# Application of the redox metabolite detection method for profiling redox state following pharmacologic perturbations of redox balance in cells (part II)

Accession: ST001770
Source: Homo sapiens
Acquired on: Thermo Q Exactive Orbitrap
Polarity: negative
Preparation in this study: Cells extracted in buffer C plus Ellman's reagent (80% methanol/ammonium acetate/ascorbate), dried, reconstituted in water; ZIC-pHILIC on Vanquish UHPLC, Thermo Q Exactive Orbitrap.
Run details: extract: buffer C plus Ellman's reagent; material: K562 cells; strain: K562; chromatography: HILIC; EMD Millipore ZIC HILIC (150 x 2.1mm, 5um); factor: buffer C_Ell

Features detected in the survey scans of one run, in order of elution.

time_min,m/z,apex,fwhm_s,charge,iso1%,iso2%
9.14,471.072,1.0e5,8,-,-,-
9.14,558.066,7.9e4,11,-,-,-
9.15,167.044,1.0e6,9,-,-,-
9.15,146.059,7.1e5,11,-,-,-
9.15,109.041,4.6e5,9,-,-,-
9.15,382.064,3.9e5,5,1,15,-
9.15,808.176,3.6e5,9,-,-,-
9.15,375.038,3.5e5,13,1,5,-
9.15,292.059,2.8e5,8,-,-,-
9.15,80.965,2.5e5,32,-,-,-
9.15,339.058,2.2e5,6,-,-,-
9.15,193.024,2.2e5,17,-,-,-
9.15,347.026,1.8e5,17,-,-,-
9.15,235.170,1.6e5,6,-,-,-
9.15,341.073,1.3e5,8,-,-,-
9.15,223.028,1.2e5,6,-,-,-
9.15,264.161,1.1e5,11,-,-,-
9.15,335.096,9.4e4,6,-,-,-
9.15,261.149,9.4e4,6,-,-,-
9.15,314.019,9.1e4,6,-,-,-
9.15,329.079,8.5e4,6,-,-,-
9.15,241.218,8.5e4,6,-,-,-
9.15,522.088,8.4e4,11,-,-,-
9.15,390.049,7.2e4,9,-,-,-
9.15,366.068,7.1e4,6,-,-,-
9.15,282.252,6.7e4,6,-,-,-
9.15,357.028,5.7e4,6,-,-,-
9.17,399.096,3.3e5,8,-,-,-
9.19,145.067,5.3e5,9,-,-,-
9.19,343.077,5.2e5,6,-,-,-
9.19,129.039,3.5e5,9,-,-,-
9.19,386.067,3.0e5,6,-,-,-
9.19,102.020,2.8e5,39,-,-,-
9.19,87.045,2.5e5,28,-,-,-
9.19,603.084,2.3e5,6,-,-,-
9.19,506.097,2.1e5,6,1,11,-
9.19,295.886,1.8e5,11,-,-,-
9.19,320.066,1.7e5,6,-,-,-
9.19,235.122,1.3e5,16,-,-,-
9.19,390.999,1.1e5,6,-,-,-
9.19,625.069,1.0e5,17,-,-,-
9.19,646.051,1.0e5,17,-,-,-
9.21,378.074,3.7e5,29,-,-,-
9.22,521.034,3.2e5,15,-,-,-
9.22,283.264,2.8e5,6,-,-,-
9.22,395.030,2.5e5,6,1,6,-
9.22,251.018,2.5e5,13,-,-,-
9.22,334.072,2.2e5,19,-,-,-
9.22,514.018,2.2e5,19,-,-,-
9.22,259.057,1.8e5,6,-,-,-
9.22,361.048,1.8e5,26,-,-,-
9.26,79.957,6.9e5,11,-,-,-
9.26,124.012,6.5e5,9,-,-,-
9.26,624.069,6.4e5,11,-,-,-
9.30,125.007,9.6e5,15,-,-,-
9.30,229.977,4.3e5,6,-,-,-
9.32,626.065,9.4e4,13,1,15,-
9.33,175.341,1.0e6,19,-,-,-
9.37,174.707,6.7e5,17,-,-,-
9.37,231.062,4.3e5,9,1,4,-
9.37,237.125,4.3e5,6,-,-,-
9.39,498.042,7.4e4,19,-,-,-
9.40,175.054,1.0e6,9,-,-,-
9.40,88.040,8.7e5,9,-,-,-
9.40,131.035,7.6e5,24,-,-,-
9.40,386.066,3.7e5,19,-,-,-
9.42,351.075,1.5e5,11,-,-,-
9.42,351.029,9.3e4,11,-,-,-
9.44,86.001,8.6e5,17,-,-,-
9.44,117.008,7.3e5,19,-,-,-
9.44,253.002,6.4e5,9,-,-,-
9.44,351.035,5.1e5,17,-,-,-
9.44,537.020,3.9e5,6,-,-,-
9.44,346.056,2.9e5,11,-,-,-
9.47,157.014,9.5e5,15,-,-,-
9.47,175.002,6.9e5,9,-,-,-
9.47,393.014,5.3e5,6,-,-,-
9.47,350.050,4.5e5,15,-,-,-
9.47,549.059,4.4e5,17,1,17,-
9.47,389.004,3.6e5,6,-,-,-
9.47,225.099,3.6e5,11,-,-,-
9.47,473.187,3.0e5,6,-,-,-
9.51,182.009,6.5e5,17,-,-,-
9.51,315.013,6.5e5,10,1,5,-
9.51,535.027,6.1e5,27,-,-,-
9.51,565.038,5.5e5,13,1,12,4
9.51,478.070,5.3e5,7,-,-,-
9.51,154.999,4.4e5,26,-,-,-
9.51,375.015,3.7e5,6,-,-,-
9.51,603.085,3.0e5,11,-,-,-
9.51,297.047,3.0e5,6,-,-,-
9.51,663.154,2.8e5,9,1,12,-
9.51,372.031,2.7e5,6,-,-,-
9.51,520.036,2.7e5,6,-,-,-
9.51,273.000,2.4e5,6,-,-,-
9.51,394.018,2.4e5,6,1,7,-
9.51,275.014,2.4e5,6,-,-,-
9.53,573.032,1.0e5,11,-,-,-
9.53,685.138,6.6e4,11,-,-,-
9.55,91.022,9.9e5,101,-,-,-
